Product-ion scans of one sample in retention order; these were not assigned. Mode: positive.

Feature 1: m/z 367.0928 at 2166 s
123.062	0.04
181.116	0.04
255.141	0.19
265.216	0.04
267.896	0.04
275.174	0.06
279.156	0.05
283.064	0.06
307.154	0.14
309.033	0.60
311.228	0.30
321.251	0.12
331.388	0.05
335.317	0.10
339.375	0.14
340.118	0.22
349.230	1.00
350.218	0.13

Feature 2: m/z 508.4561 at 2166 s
95.895	0.05
115.035	0.05
133.086	1.00
136.074	0.05
176.815	0.05
177.113	0.20
183.944	0.06
195.123	0.11
239.148	0.49
379.843	0.06
395.409	0.05
455.507	0.06
482.135	0.05
491.426	0.18

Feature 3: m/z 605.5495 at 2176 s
135.125	0.28
153.123	0.16
177.163	0.10
253.260	0.12
265.317	1.00
267.124	0.15
341.373	0.09
349.966	0.11
353.416	0.11
425.438	0.10
433.481	0.15
438.358	0.10
449.527	0.13
465.833	0.29
468.046	0.31
489.668	0.13
517.589	0.21
521.406	0.17
531.586	0.19
543.486	0.25
545.509	0.29
546.630	0.38
547.633	0.15
549.579	0.41
557.773	0.09
559.628	0.11
561.765	0.46
562.464	0.12
564.272	0.12
565.031	0.19
579.879	0.11
583.678	0.11
586.566	0.08
587.738	0.91
588.456	0.41
592.881	0.17

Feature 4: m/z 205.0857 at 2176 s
105.960	0.37
135.116	0.40
140.993	0.39
164.921	0.69
187.923	0.52
205.088	1.00

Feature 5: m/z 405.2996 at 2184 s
113.073	0.15
141.068	0.18
149.018	0.54
155.156	0.08
167.003	0.06
176.963	0.11
233.266	0.08
237.083	0.10
247.178	0.40
261.198	0.21
275.189	0.13
279.350	0.11
289.245	0.37
293.300	0.38
307.196	0.05
319.803	0.15
331.155	0.06
335.283	0.04
345.212	0.13
347.231	0.09
361.396	0.24
363.094	0.06
364.378	0.14
369.385	0.12
387.254	1.00
396.463	0.17

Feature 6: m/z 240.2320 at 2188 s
86.076	0.14
104.985	0.04
123.111	0.15
124.096	0.06
136.111	0.27
137.172	0.22
138.172	0.09
151.099	0.06
151.974	0.15
164.072	0.11
169.099	0.31
170.134	0.24
177.009	0.04
180.116	0.21
182.046	0.11
198.065	0.04
199.015	0.24
205.167	0.15
222.210	1.00
223.216	0.46

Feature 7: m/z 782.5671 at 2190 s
183.991	0.68
599.531	0.22
723.590	1.00

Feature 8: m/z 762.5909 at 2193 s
183.990	1.00
185.042	0.22
186.068	0.12
285.312	0.06
577.710	0.50
621.683	0.11
628.660	0.05
703.524	0.05
744.352	0.08
745.449	0.07

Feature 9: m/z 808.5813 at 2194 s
184.085	0.25
623.614	0.32
625.740	0.26
732.549	0.04
748.702	0.06
749.658	1.00
750.715	0.19
765.806	0.06
790.906	0.10

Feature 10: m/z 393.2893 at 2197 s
149.021	0.49
150.000	0.29
151.104	0.09
154.984	0.15
168.005	0.09
183.174	0.04
219.223	0.11
261.185	0.08
263.248	0.11
278.293	0.08
280.215	0.30
281.241	0.45
301.311	0.08
306.155	0.07
308.071	0.08
315.352	0.05
318.294	0.09
321.320	0.06
323.248	0.12
333.188	0.16
335.407	0.07
338.370	0.05
375.340	1.00
376.248	0.18
384.811	0.15

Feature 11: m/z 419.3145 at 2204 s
83.096	0.04
112.904	0.09
127.035	1.00
141.021	0.13
149.014	0.16
261.081	0.16
265.313	0.18
275.011	0.92
276.123	0.05
279.131	0.21
287.088	0.05
289.128	0.14
293.138	0.59
355.423	0.07
359.054	0.09
362.449	0.06
363.297	0.13
373.444	0.04
374.398	0.04
377.111	0.06
380.317	0.05
383.311	0.04
384.794	0.08
401.394	0.40
402.271	0.05
411.484	0.06

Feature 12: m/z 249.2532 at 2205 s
118.111	0.26
132.025	1.00
176.170	0.08
231.215	0.11

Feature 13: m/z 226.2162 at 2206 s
100.087	1.00
112.070	0.31
124.124	0.28
138.950	0.35
149.111	0.24
166.068	0.83
167.145	0.89
185.921	0.38
190.001	0.15
210.086	0.49

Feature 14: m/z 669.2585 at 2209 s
345.059	0.32
401.130	0.40
557.284	0.12
613.253	1.00

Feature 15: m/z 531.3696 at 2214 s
211.240	0.09
233.250	0.08
264.251	0.14
295.336	0.11
325.199	0.08
327.161	0.12
357.100	0.26
364.336	0.11
371.321	0.11
373.278	0.14
381.109	0.08
399.421	0.11
402.170	0.12
414.200	0.17
416.412	0.08
431.459	0.07
433.259	0.19
437.376	0.12
443.254	0.10
449.394	0.15
450.255	0.11
455.469	0.13
469.242	0.17
470.776	0.31
471.544	0.11
472.688	0.22
473.504	0.64
488.844	0.23
492.002	0.07
495.659	0.27
496.417	0.10
501.273	0.20
512.179	0.35
513.457	1.00
514.604	0.20
522.758	0.10

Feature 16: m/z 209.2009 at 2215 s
98.939	0.08
117.110	0.05
135.175	0.08
149.060	0.26
163.101	0.15
167.094	0.20
168.020	0.42
174.117	0.09
181.227	0.20
191.082	1.00
192.142	0.05

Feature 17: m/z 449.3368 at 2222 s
139.026	0.04
141.146	0.09
151.069	0.05
237.234	0.06
245.254	0.05
299.256	0.07
323.286	0.05
333.163	0.07
385.913	0.08
389.261	0.18
393.271	0.13
404.278	0.06
405.136	0.07
407.277	0.06
414.489	0.06
417.478	0.05
431.472	1.00
433.015	0.28

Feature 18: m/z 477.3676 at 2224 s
137.112	0.07
193.146	0.05
209.184	0.05
225.248	0.06
245.302	0.04
249.315	0.06
290.963	0.04
305.234	0.06
306.892	0.04
311.307	0.06
356.096	0.06
358.244	0.04
390.407	0.07
391.394	0.05
393.330	0.13
405.363	0.07
417.501	0.23
419.383	0.21
423.413	0.07
436.246	0.04
441.357	0.06
443.411	0.07
451.260	0.06
453.880	0.07
459.532	1.00
460.456	0.18
468.930	0.25

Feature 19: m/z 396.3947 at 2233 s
127.020	0.06
177.199	0.09
181.092	0.17
188.107	0.04
199.982	0.05
209.009	0.06
224.062	0.04
226.211	0.06
236.001	0.06
295.323	0.05
296.303	0.06
300.250	0.14
308.321	0.16
312.194	0.16
319.330	0.05
335.402	0.06
337.770	0.09
350.319	0.07
354.324	0.18
360.378	0.15
364.413	0.05
378.428	1.00
379.376	0.80

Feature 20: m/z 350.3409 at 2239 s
109.090	0.28
150.191	0.15
154.038	0.66
157.039	0.15
173.015	0.44
230.948	0.18
234.240	0.44
238.193	0.15
247.163	0.25
252.164	0.20
258.265	0.49
273.075	0.10
289.790	0.47
292.269	0.33
293.080	0.23
314.194	0.62
315.272	0.19
322.307	0.39
327.043	0.16
328.310	1.00
333.310	0.49

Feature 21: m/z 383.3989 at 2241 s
134.862	0.62
140.074	0.53
258.101	0.64
271.322	0.87
273.921	0.69
321.230	0.59
325.793	0.64
356.171	0.68
365.320	1.00

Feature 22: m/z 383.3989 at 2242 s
69.089	0.06
95.031	0.09
145.127	0.08
149.011	0.05
159.106	0.06
171.147	0.05
175.081	0.09
177.147	0.16
181.068	0.10
184.097	0.08
191.208	0.08
193.248	0.13
195.100	0.09
239.278	0.09
251.064	0.13
253.167	0.63
254.183	0.07
257.124	0.06
267.296	0.33
271.221	0.13
284.056	0.05
295.161	0.10
297.283	0.26
301.258	0.13
309.356	0.11
310.312	0.18
313.271	0.10
315.188	0.09
321.374	0.11
323.276	0.44
325.228	0.09
328.367	0.12
356.008	0.13
365.391	1.00
366.332	0.40
367.376	0.15

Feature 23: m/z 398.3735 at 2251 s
111.125	0.11
128.022	0.23
165.114	0.06
199.142	0.12
209.253	0.05
217.264	0.04
224.059	0.13
229.083	0.07
244.036	0.07
255.213	0.04
286.339	0.05
299.265	0.72
313.034	0.26
316.010	0.08
324.678	0.05
336.020	0.04
340.352	0.05
354.424	0.05
356.247	0.04
363.449	0.12
380.461	0.61
381.410	1.00

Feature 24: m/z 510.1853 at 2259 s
237.079	1.00
238.080	0.34
239.076	0.70

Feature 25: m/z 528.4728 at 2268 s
125.106	0.09
213.096	0.12
244.110	0.11
262.137	0.09
276.320	0.13
285.175	0.12
291.106	0.19
298.353	0.10
310.280	0.12
314.272	0.15
341.227	0.10
389.444	0.08
407.156	0.15
409.140	0.37
422.117	0.10
430.680	0.23
437.875	0.10
438.840	0.14
459.991	0.09
465.174	0.09
466.404	0.19
468.457	0.51
469.358	0.17
470.761	0.33
482.401	0.17
483.116	0.29
484.365	0.10
485.235	0.14
486.395	0.18
493.526	0.35
498.143	0.31
502.404	0.19
510.505	0.38
511.455	0.86
512.283	0.16
519.825	1.00

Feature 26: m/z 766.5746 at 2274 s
183.980	1.00
526.562	0.12
581.336	0.05
625.653	0.16
668.555	0.04
669.631	0.05
676.601	0.05
707.609	0.54
749.019	0.04
749.657	0.19

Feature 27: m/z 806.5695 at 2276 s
184.065	0.37
392.441	0.05
623.623	0.15
640.605	0.04
719.694	0.05
747.532	1.00
748.657	0.14
789.778	0.04

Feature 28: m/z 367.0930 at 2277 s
95.047	0.04
241.218	0.05
255.246	0.04
263.309	0.10
269.299	0.04
293.254	0.05
307.155	0.11
309.052	0.50
309.798	0.05
311.223	0.24
339.359	0.13
340.103	0.14
349.305	1.00

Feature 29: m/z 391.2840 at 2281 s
71.043	0.11
113.026	0.27
148.981	1.00
167.011	0.21
261.097	0.15
279.170	0.91

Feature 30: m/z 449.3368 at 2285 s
193.054	0.04
237.007	0.06
288.359	0.10
306.938	0.09
319.221	0.08
329.275	0.10
345.214	0.05
347.335	0.10
361.180	0.09
375.391	0.12
389.416	0.30
390.696	0.10
391.407	0.07
393.194	0.15
401.392	0.09
402.192	0.04
404.415	0.06
405.499	0.04
407.215	0.13
408.981	0.10
413.497	0.09
417.415	0.05
431.514	1.00
432.483	0.05

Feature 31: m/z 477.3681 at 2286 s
258.717	0.05
267.187	0.04
339.357	0.04
357.109	0.05
417.417	0.06
433.807	0.05
441.278	0.05
447.905	0.04
449.507	0.07
459.476	0.59
460.416	1.00
468.845	0.11

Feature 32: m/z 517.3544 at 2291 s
195.120	0.14
197.066	0.08
211.197	0.19
239.201	0.06
246.892	0.11
267.176	0.06
308.349	0.11
309.323	0.09
328.326	0.06
347.427	0.07
349.283	0.08
379.423	0.04
408.436	0.07
415.781	0.08
424.462	0.07
425.423	0.06
429.381	0.08
432.260	0.05
433.197	0.05
455.454	0.08
457.231	0.14
458.723	0.29
459.428	0.39
460.069	0.16
460.685	0.07
461.534	0.30
473.508	0.05
481.376	0.25
482.421	0.20
486.021	0.11
487.438	0.12
494.025	0.06
499.527	1.00
500.650	0.25
501.353	0.05
502.571	0.06

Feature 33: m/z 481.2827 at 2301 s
113.010	0.04
188.041	0.07
193.789	0.09
206.103	0.06
211.140	0.16
273.241	0.08
279.100	0.05
289.000	0.08
312.243	0.04
315.244	0.08
323.328	0.05
341.658	0.05
342.271	0.05
364.722	0.05
369.223	0.12
378.231	0.05
383.369	0.04
393.430	0.18
396.194	0.10
396.995	0.08
399.401	0.09
414.430	0.12
421.126	0.54
423.341	0.13
439.475	0.09
440.948	0.05
443.446	0.08
446.335	0.20
458.536	0.08
463.351	1.00
464.545	0.48
472.909	0.11

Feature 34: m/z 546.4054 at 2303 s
167.218	0.07
189.183	0.05
203.123	0.06
224.031	0.05
263.133	0.06
283.099	0.16
286.792	0.11
290.361	0.05
292.150	0.05
294.052	0.04
326.313	0.07
335.309	0.08
371.380	0.11
377.382	0.10
398.718	0.13
412.726	0.17
442.198	0.08
457.278	0.08
461.291	0.06
465.263	0.10
470.267	0.05
483.311	0.11
486.366	0.08
487.317	0.06
488.202	0.07
489.343	0.05
506.879	0.11
508.282	0.05
510.532	0.14
511.405	0.10
520.193	0.05
522.317	0.34
528.709	0.76
529.552	1.00
530.382	0.15
538.542	0.07

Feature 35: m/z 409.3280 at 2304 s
157.013	0.08
183.062	0.05
211.075	0.05
223.170	0.09
325.128	0.06
341.107	0.07
343.277	0.08
348.739	0.08
349.411	0.20
350.333	0.05
351.195	0.14
353.068	0.07
368.270	0.09
373.286	0.07
381.748	0.08
391.406	1.00
392.300	0.18

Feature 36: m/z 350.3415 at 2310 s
112.060	0.17
113.080	0.04
133.062	0.13
135.074	0.17
153.984	0.10
163.201	0.14
165.077	0.08
168.205	0.74
180.068	0.12
184.139	0.14
191.165	0.06
193.081	0.20
212.252	0.56
221.151	0.10
237.157	0.19
240.285	0.08
246.813	0.08
251.276	0.15
252.225	0.21
255.072	0.04
264.092	0.15
264.896	0.14
267.234	0.15
268.197	0.11
290.214	0.24
290.966	0.07
292.024	0.08
294.248	0.63
307.169	0.09
308.239	0.49
309.087	0.19
314.306	0.32
332.265	1.00

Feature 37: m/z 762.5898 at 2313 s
183.992	1.00
185.020	0.17
186.023	0.09
213.020	0.05
373.254	0.07
406.763	0.05
467.947	0.05
567.877	0.05
575.055	0.10
577.554	0.52
578.264	0.06
621.697	0.09
626.323	0.05
639.170	0.23
640.003	0.10
652.959	0.05
666.878	0.13
675.318	0.07
677.244	0.04
691.499	0.15
699.680	0.05
702.812	0.04
722.816	0.04
744.495	0.09
753.307	0.11

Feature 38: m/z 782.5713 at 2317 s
184.022	0.74
599.612	0.19
723.635	1.00
724.714	0.08

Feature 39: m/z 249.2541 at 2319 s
118.139	0.42
132.161	1.00
135.068	0.05
161.201	0.06
189.161	0.09
207.149	0.04
231.275	0.15

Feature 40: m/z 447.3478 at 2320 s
85.080	0.35
99.121	0.09
141.072	0.62
149.121	0.31
195.158	0.06
255.190	0.08
287.254	0.06
289.078	1.00
299.180	0.08
307.212	0.12
321.375	0.11
335.274	0.04
351.325	0.05
389.391	0.21
391.429	0.09
402.987	0.09
405.014	0.06
411.203	0.05
429.323	0.38
430.240	0.30
431.232	0.55

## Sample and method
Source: Papio anubis
Acquired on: LTQ Orbitrap Velos (Thermo Scientific)
Sample: material: fetal cardiac tissue
Dataset: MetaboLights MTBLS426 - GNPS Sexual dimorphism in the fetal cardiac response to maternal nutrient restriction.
